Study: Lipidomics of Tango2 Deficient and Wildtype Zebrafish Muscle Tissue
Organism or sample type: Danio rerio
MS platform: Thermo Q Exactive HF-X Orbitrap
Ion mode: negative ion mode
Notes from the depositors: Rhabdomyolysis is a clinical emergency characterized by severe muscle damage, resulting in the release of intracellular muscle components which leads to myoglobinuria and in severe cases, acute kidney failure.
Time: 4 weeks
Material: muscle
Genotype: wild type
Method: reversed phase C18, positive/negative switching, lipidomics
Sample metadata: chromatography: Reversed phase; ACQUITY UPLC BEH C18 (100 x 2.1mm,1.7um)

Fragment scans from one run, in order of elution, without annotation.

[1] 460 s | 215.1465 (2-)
peak_mz = 56.1849,60.9644,68.4845,86.6320,96.2106,102.1876,113.5113,116.9952,120.4771,125.8724,126.8802,128.9954,153.1278,157.8627,159.0424,164.9959,166.9921,171.1026,182.8592,194.9873,195.0062,195.0252,197.1180,218.6599
Abund = 5,4,4,5,5,4,4,8,4,100,5,15,9,25,8,5,34,6,61,50,12,5,7,21

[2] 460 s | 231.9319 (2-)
peak_mz = 60.5919,82.7811,84.9377,85.9453,99.9249,100.9327,104.8513,113.9407,115.9197,116.9278,127.8694,127.8783,128.8775,128.9276,129.9357,141.9355,142.9436,143.9513,144.9226,147.9462,157.9299,175.9414,181.8966,186.9339,187.9417,218.6491,218.9228,248.7814
Abund = 7,3,22,6,100,33,4,11,58,47,22,4,4,7,28,6,29,44,26,14,15,87,4,46,66,16,9,4

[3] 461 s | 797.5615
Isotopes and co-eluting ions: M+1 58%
peak_mz = 60.9322,74.9858,283.2658,513.2900,577.6715,797.5655
Abund = 22,7,100,11,9,63

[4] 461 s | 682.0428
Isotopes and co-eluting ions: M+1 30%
peak_mz = 58.9367,60.9316,60.9347,64.9428,125.0959,143.0108,213.0146,229.0086,249.9847,301.7039,453.0331,591.7274,650.0518,682.0435
Abund = 4,7,6,4,9,20,35,5,5,11,100,5,11,51

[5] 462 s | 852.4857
peak_mz = 60.9338,78.9580,96.9687,152.9953,193.0102,213.0140,243.7528,257.2277,301.2181,327.2337,437.2101,455.2221,665.2029,702.4621
Abund = 16,53,12,100,6,8,6,12,68,18,23,12,8,13

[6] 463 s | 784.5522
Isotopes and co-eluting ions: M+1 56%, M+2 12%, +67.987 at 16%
peak_mz = 60.9331,78.9582,140.0116,196.0383,301.7087,347.2596,365.2704,418.2747,436.2852,701.6749,784.5488
Abund = 8,6,3,3,7,100,15,4,8,5,6

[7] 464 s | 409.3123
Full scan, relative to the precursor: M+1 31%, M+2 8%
peak_mz = 60.9320,60.9351,335.2386,352.2433,353.2504,368.9837,388.9914,409.3121
Abund = 1,1,1,1,1,1,1,100

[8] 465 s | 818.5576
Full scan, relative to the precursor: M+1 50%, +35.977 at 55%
peak_mz = 60.9322,60.9352,78.9582,109.0539,140.0112,239.2381,267.1974,279.2335,280.2372,327.2337,347.2596,365.2703,430.3426,436.2824,701.7706,784.5516
Abund = 8,4,10,3,7,4,5,19,14,4,100,22,4,7,5,13

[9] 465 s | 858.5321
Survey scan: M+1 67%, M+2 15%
peak_mz = 60.9317,78.9581,263.2024,283.2437,301.7057,327.2353,379.9444,582.7181,701.7759
Abund = 24,22,100,22,26,47,14,13,18

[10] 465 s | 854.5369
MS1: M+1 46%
peak_mz = 60.9334,77.9681,78.9581,96.9691,107.0869,122.1631,130.0343,152.9952,169.9899,196.0406,237.1241,281.2507,301.2182,327.2328,368.7336,447.9230,510.5473,701.7816,750.4779
Abund = 57,22,78,22,23,20,19,73,24,21,23,100,31,67,20,21,22,47,24

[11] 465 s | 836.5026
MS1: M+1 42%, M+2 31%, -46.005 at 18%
peak_mz = 60.9316,60.9350,78.9575,117.1103,168.0411,257.2281,277.2167,283.2672,301.2169,337.8664,348.4043,505.3009,701.6831
Abund = 29,27,20,13,16,24,100,14,51,14,14,14,26

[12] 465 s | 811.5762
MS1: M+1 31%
peak_mz = 60.9280,78.9579,104.0960,275.2025,276.2027,297.2805,302.2178,328.2362,347.2599,348.2639,366.2707,408.2172,513.2924,701.6696,811.5781
Abund = 12,24,8,22,11,100,10,10,81,71,11,10,10,16,58

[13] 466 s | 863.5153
peak_mz = 60.9392,120.9459,213.0150,712.2733
Abund = 62,28,85,100

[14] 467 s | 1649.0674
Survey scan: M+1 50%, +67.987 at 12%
peak_mz = 150.5662,168.0439,185.3354,207.3861,215.0385,215.0654,218.5083,240.9472,257.2262,277.2184,278.2196,301.2183,302.2203,303.8371,335.0067,367.8619,652.5011,786.5090,787.5167
Abund = 10,15,10,10,85,76,13,12,15,100,20,74,24,12,12,12,10,20,25

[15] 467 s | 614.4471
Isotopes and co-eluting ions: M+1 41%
peak_mz = 50.0749,51.9991,60.9342,79.9562,113.9069,156.8064,256.0733,348.2221,362.2379,614.4467
Abund = 2,2,6,4,2,2,2,36,100,17

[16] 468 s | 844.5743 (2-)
peak_mz = 140.0116,196.0373,267.1949,347.2598,365.2713,444.2873,462.2993,702.3403,810.5657
Abund = 4,3,4,100,20,3,9,3,37

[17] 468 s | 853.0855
peak_mz = 60.9336,78.9582,135.1746,152.9953,213.0151,241.0119,257.2281,277.2125,279.3262,281.9057,301.2179,327.2336,437.2095,455.2188,499.7862,692.0911,702.0204,853.0911
Abund = 15,44,6,100,9,13,8,6,6,7,38,8,7,7,6,6,11,47

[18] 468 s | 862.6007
peak_mz = 60.9301,213.0147,253.0593,340.2136,448.8239,490.0538,596.4060,702.4170
Abund = 100,63,33,37,37,40,39,91

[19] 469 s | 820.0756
peak_mz = 93.0528,218.9676,251.9137,275.2025,277.2188,347.2592,348.2628,453.7822,518.0140,574.3741,738.2668,820.0790
Abund = 15,55,16,36,32,17,46,15,18,18,15,100

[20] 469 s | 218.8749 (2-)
peak_mz = 51.7426,52.1734,60.9311,60.9341,65.1941,67.0458,86.0035,104.7575,132.9905,135.0245,154.9918,158.8909,160.8412,170.9874,174.9895,175.0374,178.9921,179.0076,185.8345,190.9922,198.9814,198.9996,221.3846
Abund = 13,13,18,29,13,14,13,13,20,16,20,15,35,41,100,33,87,14,13,27,55,93,13

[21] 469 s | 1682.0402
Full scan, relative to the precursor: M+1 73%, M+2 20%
peak_mz = 152.9958,179.2098,223.0004,241.0106,253.7771,277.2154,279.2310,280.9203,303.2318,354.8380,453.9285,712.4666,879.5144,880.5109
Abund = 71,27,27,93,27,77,36,24,40,30,28,62,100,100

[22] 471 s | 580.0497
peak_mz = 60.9327,106.1342,121.9140,134.1182,153.8223,278.0813,310.3091,313.9106,367.0359,491.0499,540.0446,559.0337,560.0433,580.0502
Abund = 2,1,1,1,1,1,1,1,10,1,1,2,3,100

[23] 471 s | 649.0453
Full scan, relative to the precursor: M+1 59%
peak_mz = 213.0155,347.0135,367.0157,372.1361,387.0244,435.0224,494.4009,501.0193,553.8643,629.0400,649.0460
Abund = 2,3,2,2,2,20,2,2,1,3,100

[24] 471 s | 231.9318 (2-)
peak_mz = 51.3417,60.9324,67.4764,84.9378,85.9454,86.9536,99.9249,100.9326,101.9406,113.9405,115.9199,116.9278,127.8697,128.9279,129.9357,132.1266,141.9355,142.9435,143.9513,144.9228,147.9463,157.9307,160.0465,175.9415,185.9231,186.9337,187.9415,218.9243
Abund = 3,7,3,23,8,5,99,35,4,12,64,52,8,7,35,3,7,30,44,23,12,12,3,100,3,57,64,11

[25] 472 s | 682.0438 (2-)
peak_mz = 58.9585,60.4374,60.9327,60.9361,61.7740,70.6984,81.4827,92.9951,105.5047,111.4192,125.0969,137.5109,143.0107,213.0143,229.0104,239.0119,453.0338,467.4200,560.1865,605.9215,650.0568,669.4565,682.0485
Abund = 5,5,15,9,5,5,4,5,5,5,10,6,22,43,6,7,100,5,5,5,10,6,45

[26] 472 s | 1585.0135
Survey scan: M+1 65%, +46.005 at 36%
peak_mz = 168.7562,255.4490,275.1995,711.0792,711.2205,749.9718
Abund = 44,48,80,77,100,48

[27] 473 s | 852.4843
peak_mz = 60.9335,78.9579,94.8676,96.9691,152.9953,213.0135,229.8051,257.2274,301.2156,327.2337,437.2086,550.2312,702.0662
Abund = 24,37,9,9,100,16,8,12,44,12,17,9,16

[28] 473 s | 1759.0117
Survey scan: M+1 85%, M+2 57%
peak_mz = 152.9954,255.2372,282.6720,283.2410,301.7083,327.2336,328.2346,348.5166,463.2269,464.2341,481.2394,712.7507,791.4721,792.4711,879.5066,1268.4867
Abund = 100,7,7,24,28,58,17,7,45,14,15,19,13,13,16,7

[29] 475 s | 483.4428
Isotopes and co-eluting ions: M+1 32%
peak_mz = 59.0128,60.9344,152.9953,216.0822,419.4266,423.4200,465.4304,483.4432
Abund = 100,5,3,2,2,9,4,52

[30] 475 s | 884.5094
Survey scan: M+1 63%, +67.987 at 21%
peak_mz = 78.9580,129.9416,130.1348,152.9952,159.0040,177.0139,190.0094,246.0337,264.0469,283.2405,306.0108,327.2327,447.3025,458.0486,463.2275,487.2425,531.9834,574.2751,598.7637,697.4802,702.3651,727.9650,797.4821,884.4975
Abund = 54,7,7,100,32,20,11,15,11,7,6,23,7,6,13,9,7,26,7,7,10,7,9,15

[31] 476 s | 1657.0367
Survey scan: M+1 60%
peak_mz = 152.9953,168.8815,215.0794,283.2442,284.2462,295.1252,327.2335,328.2365,388.7686,463.2275,464.2288,481.2379,791.4726,792.4727,960.1766,1382.4037,1456.4852
Abund = 100,3,51,20,5,3,56,19,4,43,14,16,10,12,3,4,4

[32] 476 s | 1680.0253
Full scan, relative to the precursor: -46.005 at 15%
peak_mz = 134.3182,152.9954,211.8349,283.2416,298.6004,310.4312,327.2348,409.1740,463.2245,712.5898,791.4648,796.8062,843.7853
Abund = 8,100,9,22,8,8,52,8,36,29,21,9,9

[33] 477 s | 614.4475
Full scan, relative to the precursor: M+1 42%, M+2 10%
peak_mz = 60.9348,301.7039,362.2380,614.4481
Abund = 3,3,100,14

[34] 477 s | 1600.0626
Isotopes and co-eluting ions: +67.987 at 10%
peak_mz = 168.0435,277.2180,502.2966,712.6579,712.8034,762.5113
Abund = 3,100,4,4,2,14

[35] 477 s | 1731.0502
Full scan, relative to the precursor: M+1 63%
peak_mz = 147.2444,148.7948,152.9952,200.3330,213.1043,216.1706,283.2415,327.2340,328.2328,410.7874,453.6911,463.2251,464.2279,481.2375,494.2024,712.6486,791.4627,838.0966,1555.4420
Abund = 9,6,100,6,7,7,22,45,21,7,7,40,11,11,7,25,16,9,10

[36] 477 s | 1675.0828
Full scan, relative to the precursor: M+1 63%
peak_mz = 157.2949,166.6672,168.0446,223.2830,224.0665,277.2181,278.2189,301.2153,301.7084,318.1303,327.2315,712.6731,762.5093,763.5111
Abund = 7,7,10,8,8,100,21,31,34,7,27,28,11,9

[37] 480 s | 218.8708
peak_mz = 60.9320,60.9352,77.1039,132.9900,152.9954,170.9877,174.9899,175.0371,178.9933,179.0082,190.9930,198.9818,198.9999
Abund = 26,37,15,21,16,49,100,35,76,15,40,54,86

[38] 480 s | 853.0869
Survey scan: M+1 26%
peak_mz = 60.9324,60.9358,73.9412,78.9578,96.0337,113.8826,152.9956,170.1441,213.0154,301.2161,385.2755,439.2861,440.0486,702.5349,853.0906
Abund = 17,25,10,33,12,10,35,12,22,25,12,13,13,25,100

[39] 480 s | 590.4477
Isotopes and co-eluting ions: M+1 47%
peak_mz = 60.8976,79.9565,80.9643,215.0828,215.1090,290.0316,301.7033,322.1958,333.2113,350.2380,378.2349,506.9825,590.4470
Abund = 6,4,4,6,24,2,4,2,8,12,2,2,100

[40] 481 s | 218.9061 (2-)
peak_mz = 51.2783,52.0011,52.0037,60.8888,77.0531,108.2583,114.4014,119.3863,132.9897,136.6805,154.9921,167.5550,170.9869,174.9900,175.0375,178.9922,179.0095,190.9918,198.9817,198.9997,199.0174,215.1382,215.1633
Abund = 8,7,7,23,8,7,9,8,12,8,9,8,27,64,19,41,12,19,27,48,9,100,14

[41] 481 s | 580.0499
peak_mz = 60.9333,88.0346,135.8688,222.8436,283.2859,354.3456,367.0358,559.0361,560.0447,580.0502
Abund = 2,1,1,1,1,1,10,2,2,100

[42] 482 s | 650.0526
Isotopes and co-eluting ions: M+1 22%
peak_mz = 60.9293,60.9324,103.0618,213.0144,216.2193,328.0139,435.0255,436.0292,621.5207,650.0507
Abund = 8,5,3,19,4,4,10,8,4,100

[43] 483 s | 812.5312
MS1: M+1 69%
peak_mz = 59.0129,70.0253,78.9580,168.0424,170.1843,203.1803,224.0693,257.2281,275.2023,277.2182,301.2177,303.2331,329.2512,459.2911,528.3082
Abund = 15,5,25,18,6,7,11,23,6,51,100,77,6,5,9

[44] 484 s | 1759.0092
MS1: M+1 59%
peak_mz = 152.9949,231.6911,245.4813,283.2421,327.2326,328.2368,463.2261,464.2271,481.2386,712.5894,712.7339,791.4729,792.4819
Abund = 100,8,10,24,67,15,70,12,16,19,17,17,16

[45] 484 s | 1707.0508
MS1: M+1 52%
peak_mz = 118.2574,122.0947,152.9953,283.2417,303.2342,327.2326,421.8895,451.3264,463.2273,464.2260,481.2376,487.9213,652.4294,712.7165,791.4756
Abund = 9,9,100,22,12,55,9,10,54,11,16,10,11,35,16

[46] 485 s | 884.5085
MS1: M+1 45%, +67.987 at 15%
peak_mz = 62.9026,78.9580,152.9953,159.0037,177.0145,190.0110,209.2169,220.8686,237.7804,246.0367,283.2446,327.2342,463.2316,487.2422,574.2761,702.3894
Abund = 8,55,100,33,19,10,9,12,11,25,11,24,12,12,33,20

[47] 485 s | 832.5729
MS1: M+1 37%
peak_mz = 60.9301,60.9332,78.9581,347.2605,365.2709,623.2456,650.2540,702.1389,798.5670
Abund = 25,12,15,100,25,11,11,20,12

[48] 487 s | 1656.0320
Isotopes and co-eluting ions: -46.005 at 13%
peak_mz = 152.9954,164.9747,177.8190,215.0725,283.2420,327.2335,463.2265,596.0632,791.4695
Abund = 65,6,7,100,15,48,43,7,17

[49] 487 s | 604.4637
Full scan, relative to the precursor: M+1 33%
peak_mz = 60.9277,60.9309,80.9644,215.0409,251.0123,333.2115,334.9139,336.2230,350.2377,352.2355,392.2484,403.8472,604.4633
Abund = 10,4,5,55,3,6,4,5,69,4,12,4,100

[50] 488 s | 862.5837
peak_mz = 60.9422,158.9107,213.0137,472.4514,575.7675,711.6500,711.7950
Abund = 100,43,50,37,40,88,95

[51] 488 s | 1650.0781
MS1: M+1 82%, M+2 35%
peak_mz = 159.6401,168.0425,275.2015,277.2184,279.2311,301.6461,456.2714,711.8997,762.5155,812.5305
Abund = 10,13,17,100,41,17,14,21,21,22
